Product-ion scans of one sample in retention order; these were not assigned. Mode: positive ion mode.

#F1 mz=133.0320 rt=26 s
67.030	49
86.098	138
92.025	155
109.051	138
119.035	999

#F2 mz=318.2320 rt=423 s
69.071	558
81.072	900
83.087	705
91.053	561
93.070	595
95.086	999
97.101	431
105.069	540
107.086	719
109.100	999
119.085	736
123.119	452
128.987	506
133.101	503
135.118	602
147.115	931
185.049	393
309.178	530

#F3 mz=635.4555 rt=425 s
319.191	13
337.205	999
338.208	211
339.209	30
341.198	12
355.215	756
356.218	163
357.222	20
635.457	45

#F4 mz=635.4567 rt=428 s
319.196	15
334.177	20
335.186	13
337.205	999
338.208	258
339.214	24
351.185	25
352.182	15
353.195	13
355.216	962
356.219	196
357.217	23
373.219	18
635.453	79

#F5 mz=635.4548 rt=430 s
226.070	16
242.284	12
319.195	19
333.174	17
337.206	999
338.209	200
339.202	31
341.194	14
351.185	26
352.191	26
355.142	15
355.216	873
356.218	149
357.218	27
369.197	13
370.197	16
373.221	16
635.456	60

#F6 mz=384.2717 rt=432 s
95.086	37
112.999	36
131.003	133
149.014	74
167.024	38
170.114	74
189.125	44
198.129	161
319.195	284
320.200	95
321.205	50
337.205	999
338.209	250
339.218	47
355.216	662
356.217	172
357.219	58

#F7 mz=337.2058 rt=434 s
131.001	55
131.997	70
136.932	136
154.942	134
172.955	67
214.960	48
239.101	59
247.153	70
319.194	410
320.196	91
335.183	47
337.206	999

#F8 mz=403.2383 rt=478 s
173.083	208
174.092	618
187.099	260
188.107	740
189.113	189
202.121	432
213.114	398
214.118	140
228.138	958
341.177	163
345.159	188
347.175	304
359.179	184
373.191	999
374.192	281
387.204	167
388.215	305
403.238	617

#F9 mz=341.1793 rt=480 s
111.985	56
149.030	45
166.030	93
223.064	73
317.184	74
323.164	51
341.180	999

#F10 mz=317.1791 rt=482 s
95.086	24
110.975	71
121.105	29
128.986	50
185.047	24
227.097	34
245.110	23
279.126	40
297.138	25
317.180	999

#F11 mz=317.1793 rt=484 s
95.085	42
97.967	40
110.976	62
115.979	39
128.985	76
143.004	70
161.017	43
177.064	39
189.049	44
209.086	39
222.089	74
317.180	999

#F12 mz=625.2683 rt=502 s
331.950	15
351.961	13
393.971	21
413.980	18
415.973	19
455.987	24
457.983	13
475.992	35
477.992	38
538.257	25
540.007	102
540.999	16
558.016	38
565.241	13
566.252	14
622.029	999
623.033	250
625.267	46

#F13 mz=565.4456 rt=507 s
293.209	160
294.211	24
295.225	117
296.229	21
565.445	999

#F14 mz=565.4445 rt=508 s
293.208	147
294.213	20
295.225	115
296.229	21
563.420	6
565.445	999

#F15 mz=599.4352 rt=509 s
279.231	28
319.150	11
319.194	377
320.197	87
337.205	999
338.207	189
339.206	30
341.204	11
355.216	121
356.223	17

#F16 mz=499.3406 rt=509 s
218.118	44
242.115	50
372.218	623
373.220	89
484.306	112
485.313	78
497.315	98
497.352	78
499.340	999

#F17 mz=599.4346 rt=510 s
235.208	10
261.222	12
279.232	33
297.241	14
319.194	376
320.197	82
325.212	18
337.205	999
338.207	235
339.212	33
341.195	16
355.215	101
356.223	29

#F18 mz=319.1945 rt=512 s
319.164	282
319.196	999

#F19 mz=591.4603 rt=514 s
293.208	141
294.213	22
321.240	120
322.243	26
591.460	999

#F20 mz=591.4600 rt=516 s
293.209	137
294.211	27
321.240	124
322.243	23
533.254	26
534.256	9
591.460	999

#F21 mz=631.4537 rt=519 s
293.210	68
319.228	180
333.205	156
335.218	186
336.224	99
361.235	287
629.445	91
631.454	999

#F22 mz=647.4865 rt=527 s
333.240	207
334.240	41
337.235	999
338.237	147
339.241	50
613.449	31
644.453	33
645.458	44
647.488	405

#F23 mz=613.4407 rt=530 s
315.194	76
317.209	157
319.223	280
321.240	236
327.224	207
328.233	222
337.236	95
341.208	260
343.214	83
479.250	53
610.401	64
611.426	360
613.442	999

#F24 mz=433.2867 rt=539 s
113.001	103
187.097	79
188.106	262
202.118	103
203.120	170
216.137	914
217.141	211
231.150	560
349.190	157
375.206	582
376.210	235
377.221	392
378.222	128
403.246	89
416.254	169
417.261	149
418.261	161
433.286	999

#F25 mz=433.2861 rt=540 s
112.999	148
187.098	108
188.106	420
202.122	161
203.119	221
216.137	993
217.140	205
231.149	560
232.152	117
349.193	112
375.207	642
376.212	238
377.221	378
389.223	116
416.258	308
417.253	102
418.264	146
433.285	999

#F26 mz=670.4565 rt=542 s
87.048	59
117.090	81
670.460	999

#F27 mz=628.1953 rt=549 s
223.064	519
224.064	129
225.042	224
267.000	88
281.050	174
285.009	298
286.010	83
297.084	83
299.062	440
300.063	111
341.019	73
355.070	999
356.071	325
357.068	181
359.030	179
371.102	243
372.101	68
429.089	88

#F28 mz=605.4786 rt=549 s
87.046	12
307.224	174
308.224	23
321.239	86
322.245	22
603.403	32
603.463	15
605.475	999

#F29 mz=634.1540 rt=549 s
223.065	296
224.063	204
225.049	289
226.062	183
287.009	274
299.065	184
301.062	377
302.057	186
355.067	229
356.068	313
357.069	766
358.069	336
361.030	235
362.027	173
372.107	138
373.101	287
631.425	172
634.152	999

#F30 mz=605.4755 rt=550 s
87.046	8
307.224	177
308.228	31
321.241	107
322.242	14
547.282	7
603.410	25
605.476	999

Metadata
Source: Mus musculus
Acquired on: maXis
Study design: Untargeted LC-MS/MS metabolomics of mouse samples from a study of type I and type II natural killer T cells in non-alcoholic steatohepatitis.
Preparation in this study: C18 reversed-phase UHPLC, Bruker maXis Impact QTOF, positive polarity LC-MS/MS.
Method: C18 reversed-phase UHPLC, positive mode, maXis Impact
Data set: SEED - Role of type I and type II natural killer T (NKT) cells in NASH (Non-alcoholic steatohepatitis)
